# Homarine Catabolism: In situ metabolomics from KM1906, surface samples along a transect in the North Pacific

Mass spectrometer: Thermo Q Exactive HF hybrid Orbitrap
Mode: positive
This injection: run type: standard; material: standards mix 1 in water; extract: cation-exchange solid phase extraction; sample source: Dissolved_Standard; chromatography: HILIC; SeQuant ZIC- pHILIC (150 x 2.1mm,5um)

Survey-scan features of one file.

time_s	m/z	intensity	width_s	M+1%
1053	502.788	2.6e4	9	-
1054	60.058	8.7e4	10	-
1054	246.915	8.2e4	16	-
1054	268.897	7.8e4	16	-
1054	166.050	7.7e4	80	-
1054	253.253	5.7e4	256	-
1054	497.832	4.6e4	11	-
1054	325.311	2.9e4	19	-
1054	230.140	2.9e4	90	-
1054	277.129	2.8e4	27	-
1054	229.180	2.6e4	34	-
1054	380.875	2.6e4	10	-
1054	396.396	2.4e4	13	-
1054	314.147	2.4e4	39	-
1055	354.879	4.5e4	12	-
1055	210.029	3.9e4	52	-
1055	362.848	3.3e4	16	-
1055	73.066	3.0e4	161	-
1055	183.993	2.9e4	13	-
1055	229.144	2.6e4	27	-
1055	83.086	2.6e4	37	-
1055	225.149	2.4e4	12	-
1055	227.271	2.4e4	11	-
1056	325.897	7.4e4	16	-
1056	263.941	6.6e4	12	-
1056	340.866	6.4e4	17	-
1056	378.879	5.5e4	13	-
1056	546.752	3.6e4	10	-
1056	211.133	2.5e4	7	-
1056	405.849	2.5e4	16	-
1056	111.044	2.4e4	15	-
1057	306.852	8.4e4	17	-
1057	290.879	3.7e4	20	-
1057	165.164	2.5e4	73	-
1057	135.081	2.4e4	22	-
1058	419.316	3.0e4	21	-
1058	197.117	2.8e4	64	-
1060	267.232	2.7e4	11	-
1061	187.133	3.2e4	80	-
1062	125.060	2.5e4	11	-
1063	208.118	2.9e4	45	-
1063	224.100	2.5e4	26	-
1064	138.092	2.4e4	29	-
1069	360.181	3.3e4	34	-
1069	192.087	2.5e4	14	-
1069	143.981	2.5e4	15	-
1069	102.055	2.4e4	7	-
1070	108.081	2.7e4	22	-
1070	236.917	2.4e4	20	-
1071	80.050	1.1e5	333	-
1071	84.056	4.7e4	11	-
1071	85.077	4.0e4	19	-
1071	111.067	3.5e4	34	-
1071	108.045	3.3e4	12	-
1071	98.061	2.8e4	22	-
1071	172.153	2.5e4	31	-
1072	97.040	7.5e4	35	-
1072	85.052	6.4e4	17	-
1072	279.232	2.7e4	48	-
1072	124.040	3.7e4	231	-
1072	312.113	3.3e4	38	-
1073	149.133	3.0e4	110	-
1073	158.097	2.9e4	14	-
1073	243.196	2.7e4	19	-
1073	183.175	2.6e4	56	-
1073	70.041	2.4e4	16	-
1074	99.067	2.7e4	41	-
1074	103.087	2.5e4	20	-
1074	140.082	2.4e4	22	-
1075	272.143	2.4e4	33	-
1077	154.086	3.2e4	156	-
1077	261.121	2.7e4	13	-
1077	300.290	2.5e4	12	-
1078	209.190	2.8e4	25	-
1078	175.054	2.7e4	26	-
1078	322.186	2.4e4	6	-
1079	197.079	3.1e4	59	-
1079	142.996	3.0e4	99	-
1079	136.112	2.6e4	8	-
1080	60.058	9.5e4	9	-
1080	401.888	3.0e4	25	-
1080	213.160	2.5e4	7	-
1081	269.035	3.1e4	19	-
1081	72.045	2.9e4	30	-
1082	269.108	2.9e4	73	-
1082	204.123	2.6e4	8	-
1083	138.055	2.7e4	73	-
1083	60.058	8.6e4	4	-
1085	85.085	2.4e4	23	-
1086	284.197	3.3e4	78	-
1086	113.097	2.8e4	17	-
1087	191.077	4.0e4	36	-
1087	112.076	2.9e4	52	-
1087	117.066	2.5e4	20	-
1087	364.837	2.4e4	13	-
1089	102.055	2.5e4	12	-
1090	129.102	4.9e4	38	-
1090	108.081	2.6e4	11	-
1091	342.855	4.4e4	14	-
1091	146.081	3.0e4	101	-
